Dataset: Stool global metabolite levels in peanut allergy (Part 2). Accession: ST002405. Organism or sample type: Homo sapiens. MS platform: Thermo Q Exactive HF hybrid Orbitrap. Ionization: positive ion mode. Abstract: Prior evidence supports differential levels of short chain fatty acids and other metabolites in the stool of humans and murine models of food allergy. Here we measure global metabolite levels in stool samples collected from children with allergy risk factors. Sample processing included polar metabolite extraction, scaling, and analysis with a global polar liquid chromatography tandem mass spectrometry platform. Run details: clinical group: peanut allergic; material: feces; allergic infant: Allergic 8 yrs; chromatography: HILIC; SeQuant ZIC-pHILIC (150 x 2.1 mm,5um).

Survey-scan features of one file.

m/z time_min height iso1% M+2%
268.1386 7.40 3.0e5 - -
111.0445 7.40 2.6e5 - -
267.1352 7.40 2.2e5 - -
210.1346 7.40 1.9e5 - -
159.0092 7.40 1.8e5 - -
170.0927 7.40 1.6e5 - -
136.9981 7.40 1.4e5 - -
391.1879 7.43 8.3e5 - -
182.0817 7.43 6.0e5 - -
293.1481 7.43 1.9e5 - -
292.1402 7.43 1.8e5 - -
196.0611 7.43 1.5e5 - -
298.1291 7.43 1.4e5 - -
246.1439 7.46 5.6e5 - -
208.1334 7.46 4.1e5 - -
188.1281 7.46 2.9e5 - -
637.3204 7.46 2.6e5 - -
216.1224 7.46 2.2e5 - -
334.1481 7.46 1.8e5 - -
171.1497 7.46 1.7e5 - -
264.1452 7.48 2.3e5 - -
293.1512 7.48 2.3e5 - -
300.1539 7.48 2.1e5 - -
188.1030 7.48 1.9e5 - -
218.1583 7.48 1.7e5 - -
325.1858 7.48 1.5e5 - -
285.1546 7.48 1.4e5 - -
258.1448 7.48 1.4e5 - -
244.1304 7.51 4.2e5 - -
248.1119 7.51 3.0e5 - -
268.1415 7.51 2.8e5 - -
637.3269 7.51 2.6e5 - -
246.1346 7.51 2.3e5 - -
360.2136 7.51 2.1e5 - -
269.1231 7.51 2.0e5 - -
137.0561 7.51 1.6e5 - -
430.2794 7.51 1.6e5 - -
270.1348 7.51 1.5e5 - -
325.1885 7.51 1.4e5 - -
194.1029 7.51 1.3e5 - -
133.1330 7.54 2.2e5 - -
380.1827 7.54 1.9e5 - -
216.1240 7.54 1.7e5 - -
279.1463 7.54 1.5e5 - -
228.1239 7.56 8.9e5 - -
138.0306 7.56 4.5e5 - -
244.1281 7.56 4.5e5 - -
208.1340 7.56 3.7e5 - -
228.1412 7.56 3.3e5 - -
232.1303 7.56 2.7e5 - -
287.1227 7.56 2.5e5 - -
235.1452 7.56 2.3e5 - -
227.1013 7.56 1.9e5 - -
183.1131 7.56 1.9e5 - -
156.1024 7.56 1.8e5 - -
272.1254 7.56 1.8e5 - -
158.1179 7.56 1.7e5 - -
284.1486 7.56 1.6e5 - -
155.0816 7.56 1.5e5 - -
207.0796 7.56 1.4e5 - -
132.0707 7.56 1.4e5 - -
186.0412 7.59 6.1e5 - -
242.1010 7.59 5.9e5 - -
201.1059 7.59 5.5e5 - -
132.0869 7.59 5.4e5 - -
186.1338 7.59 5.2e5 - -
132.1565 7.59 5.2e5 - -
187.0846 7.59 4.9e5 - -
198.0766 7.59 4.1e5 - -
213.0872 7.59 4.0e5 - -
197.0931 7.59 3.9e5 - -
132.0842 7.59 3.1e5 - -
159.0652 7.59 2.9e5 - -
233.1505 7.59 2.7e5 - -
277.1106 7.59 2.6e5 - -
201.0866 7.59 2.6e5 - -
223.0709 7.59 2.3e5 - -
311.1350 7.59 2.1e5 - -
238.1084 7.59 2.1e5 - -
269.1370 7.59 2.1e5 - -
372.1782 7.59 1.9e5 - -
235.1430 7.59 1.8e5 - -
258.0984 7.59 1.8e5 - -
132.0801 7.59 1.7e5 - -
132.0691 7.59 1.6e5 - -
239.1387 7.59 1.6e5 - -
544.3497 7.59 1.5e5 - -
370.2091 7.59 1.5e5 - -
297.1443 7.59 1.4e5 - -
132.1611 7.59 1.4e5 - -
132.0429 7.59 1.3e5 - -
173.1287 7.62 9.2e5 8 -
217.0973 7.62 6.1e5 - -
242.1033 7.62 5.2e5 - -
132.0468 7.62 4.5e5 - -
239.1128 7.62 3.9e5 - -
197.0921 7.62 3.8e5 - -
333.1795 7.62 3.4e5 - -
229.1194 7.62 3.2e5 - -
331.1972 7.62 2.4e5 - -
